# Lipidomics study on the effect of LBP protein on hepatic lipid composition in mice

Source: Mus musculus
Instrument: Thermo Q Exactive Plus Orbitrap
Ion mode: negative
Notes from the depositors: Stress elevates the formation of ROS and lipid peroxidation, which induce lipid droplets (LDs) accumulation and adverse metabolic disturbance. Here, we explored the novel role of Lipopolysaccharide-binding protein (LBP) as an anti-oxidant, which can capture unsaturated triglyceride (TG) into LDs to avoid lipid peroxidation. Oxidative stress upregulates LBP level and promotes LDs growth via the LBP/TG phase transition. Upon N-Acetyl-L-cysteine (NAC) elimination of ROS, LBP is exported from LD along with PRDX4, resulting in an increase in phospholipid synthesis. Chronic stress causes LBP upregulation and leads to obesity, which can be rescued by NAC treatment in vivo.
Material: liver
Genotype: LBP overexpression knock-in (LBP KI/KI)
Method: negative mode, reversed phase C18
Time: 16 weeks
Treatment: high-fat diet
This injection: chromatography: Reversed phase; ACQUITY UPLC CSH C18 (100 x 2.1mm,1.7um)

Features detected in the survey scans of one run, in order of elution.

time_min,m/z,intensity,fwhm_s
19.25,205.838,2.5e5,120
19.25,261.891,1.6e5,135
19.25,271.919,9.5e4,147
19.25,312.869,4.4e4,56
19.25,498.097,3.9e4,91
19.25,311.167,3.9e4,122
19.25,439.781,3.5e4,33
19.25,391.799,3.5e4,82
19.28,215.063,5.7e4,49
19.30,399.870,5.5e4,121
19.30,518.183,5.0e4,91
19.32,237.952,3.7e4,69
19.32,266.019,3.6e4,106
19.35,219.890,1.7e5,110
19.35,266.762,7.9e4,109
19.35,391.091,5.4e4,162
19.35,347.847,5.3e4,57
19.35,210.950,3.5e4,22
19.37,267.142,1.3e5,166
19.37,301.861,7.6e4,88
19.37,206.941,6.8e4,177
19.37,515.112,5.1e4,60
19.37,313.822,5.0e4,92
19.37,416.043,3.7e4,23
19.39,297.867,2.1e5,97
19.39,298.853,2.0e5,139
19.39,217.864,1.5e5,138
19.39,495.105,1.4e5,112
19.39,745.480,1.3e5,143
19.39,536.150,1.2e5,73
19.39,209.832,8.5e4,118
19.39,546.178,8.3e4,95
19.39,272.094,4.2e4,92
19.39,408.888,4.0e4,90
19.39,985.629,3.6e4,19
19.41,247.981,1.1e5,226
19.41,292.771,3.6e4,80
19.43,514.160,7.4e4,125
19.43,242.896,5.1e4,92
19.46,506.332,8.8e4,60
19.46,506.128,7.3e4,114
19.46,320.836,4.6e4,130
19.46,381.063,3.8e4,54
19.48,420.838,6.4e4,156
19.48,606.192,6.0e4,73
19.48,735.451,5.0e4,73
19.48,324.108,3.6e4,129
19.50,485.814,5.1e4,84
19.53,594.164,4.7e4,114
19.53,339.198,4.3e4,164
19.55,221.887,1.6e5,111
19.55,263.888,1.1e5,134
19.55,227.892,9.4e4,174
19.55,214.989,4.8e4,20
19.55,364.940,4.3e4,67
19.55,368.887,3.5e4,30
19.57,401.120,1.1e5,183
19.57,204.979,4.3e4,181
19.57,349.844,4.1e4,109
19.57,554.837,3.8e4,42
19.57,1094.297,3.7e4,24
19.59,310.903,4.3e4,130
19.62,307.802,4.3e4,72
19.64,236.927,4.9e4,65
19.66,317.080,9.0e4,107
19.66,499.828,6.9e4,14
19.68,429.148,4.5e4,27
19.68,252.914,3.9e4,157
19.68,301.542,3.8e4,90
19.71,231.916,2.0e5,136
19.71,311.825,7.5e4,107
19.71,355.703,6.8e4,65
19.71,356.908,6.3e4,129
19.71,214.951,6.0e4,113
19.71,513.166,5.1e4,144
19.71,301.039,4.2e4,58
19.73,207.868,3.8e4,73
19.75,214.992,5.9e4,24
19.75,215.028,3.9e4,11
19.77,341.267,6.4e4,58
19.77,323.851,5.6e4,118
19.77,323.907,4.0e4,64
19.77,244.930,3.8e4,58
19.80,299.770,5.5e4,92
19.80,553.836,4.1e4,43
19.80,334.954,4.1e4,45
19.82,389.841,4.7e4,122
19.82,257.937,4.1e4,58
19.82,249.148,3.6e4,46
19.84,215.867,2.5e5,126
19.84,317.963,8.6e4,166
19.84,469.107,7.0e4,52
19.84,242.820,4.7e4,139
19.86,223.884,5.9e4,105
19.86,488.825,5.2e4,103
19.86,214.989,4.8e4,8
19.86,327.953,3.8e4,35
19.89,215.068,4.7e4,24
19.89,404.919,3.6e4,33
19.91,225.895,2.8e5,185
19.91,396.958,4.4e4,45
19.91,380.792,4.3e4,52
19.91,248.055,3.5e4,39
19.93,512.163,1.5e5,160
19.93,214.949,4.1e4,9
19.96,321.854,1.3e5,125
19.96,233.913,4.1e4,139
19.98,594.960,9.8e4,101
19.98,297.773,7.3e4,87
19.98,334.136,6.3e4,181
19.98,378.795,4.7e4,69
19.98,616.221,4.6e4,106
19.98,327.252,3.9e4,118
20.00,447.638,1.7e5,22
20.00,644.956,8.7e4,56
20.00,355.935,5.1e4,117
20.00,1094.297,3.8e4,8
20.00,587.236,3.7e4,39
20.02,229.919,2.9e5,136
20.02,207.835,2.7e5,120
20.02,504.131,2.3e5,125
20.02,544.181,1.2e5,87
20.02,403.262,8.4e4,34
20.02,544.963,7.6e4,43
20.02,746.483,7.3e4,145
20.02,309.893,7.3e4,129
20.02,554.210,6.8e4,96
20.02,495.301,5.2e4,51
20.02,379.707,5.1e4,20
20.02,253.808,4.1e4,29
20.02,253.143,4.0e4,12
20.04,516.186,3.8e4,64
20.04,356.844,3.6e4,10
20.04,276.831,3.6e4,51
20.09,694.953,6.0e4,31
20.09,209.079,4.0e4,20
20.09,431.854,3.7e4,92
20.11,459.079,5.2e4,167
20.11,618.218,3.9e4,71
20.14,233.929,8.5e4,223
20.16,230.898,4.5e4,64
20.16,596.161,3.7e4,35
20.18,439.782,3.8e4,16
20.18,214.989,3.6e4,10
20.20,381.823,9.4e4,125
20.20,744.949,5.1e4,47
20.20,316.907,4.9e4,120
20.20,285.773,4.8e4,26
20.20,214.949,4.6e4,11
20.23,260.770,2.8e5,185
20.23,313.864,2.1e5,105
20.23,500.823,1.8e5,23
20.23,375.711,1.7e5,9
20.23,377.708,1.1e5,9
20.23,358.698,8.0e4,30
20.23,228.901,5.8e4,27
20.23,226.828,4.2e4,15
20.23,1090.300,3.7e4,42
20.25,390.867,1.6e5,140
20.25,289.888,7.5e4,120
20.25,384.894,6.7e4,15
20.25,286.860,6.4e4,64
20.25,554.836,5.3e4,20
20.25,301.540,4.2e4,13
20.27,412.850,8.7e4,55
20.27,288.857,5.7e4,102
20.27,483.821,5.2e4,35
20.27,527.355,4.3e4,151
20.27,283.776,4.3e4,41
20.27,424.831,4.0e4,33
20.27,551.809,3.8e4,18
20.27,794.945,3.6e4,50
20.29,208.953,9.7e4,77
20.29,229.935,7.3e4,37
20.29,497.844,7.0e4,38
20.29,388.824,6.7e4,87
20.29,415.107,5.7e4,18
20.29,415.834,5.6e4,25
20.29,1092.298,5.1e4,14
20.29,445.070,4.5e4,12
20.29,417.831,4.4e4,103
20.29,513.057,3.9e4,12
20.29,356.844,3.6e4,8
20.32,357.876,2.4e5,42
20.32,377.083,1.9e5,27
20.32,208.063,1.8e5,22
20.32,296.888,1.5e5,50
20.32,429.857,1.2e5,103
20.32,232.929,1.1e5,140
20.32,364.875,1.0e5,25
20.32,427.860,7.4e4,23
20.32,449.811,7.0e4,88
20.32,218.982,6.9e4,26
20.32,323.907,6.7e4,20
20.32,496.751,6.0e4,21
20.34,298.885,1.3e5,22
20.34,434.859,7.9e4,18
20.34,453.938,6.0e4,49
20.34,492.818,5.5e4,11
20.34,391.894,5.4e4,31
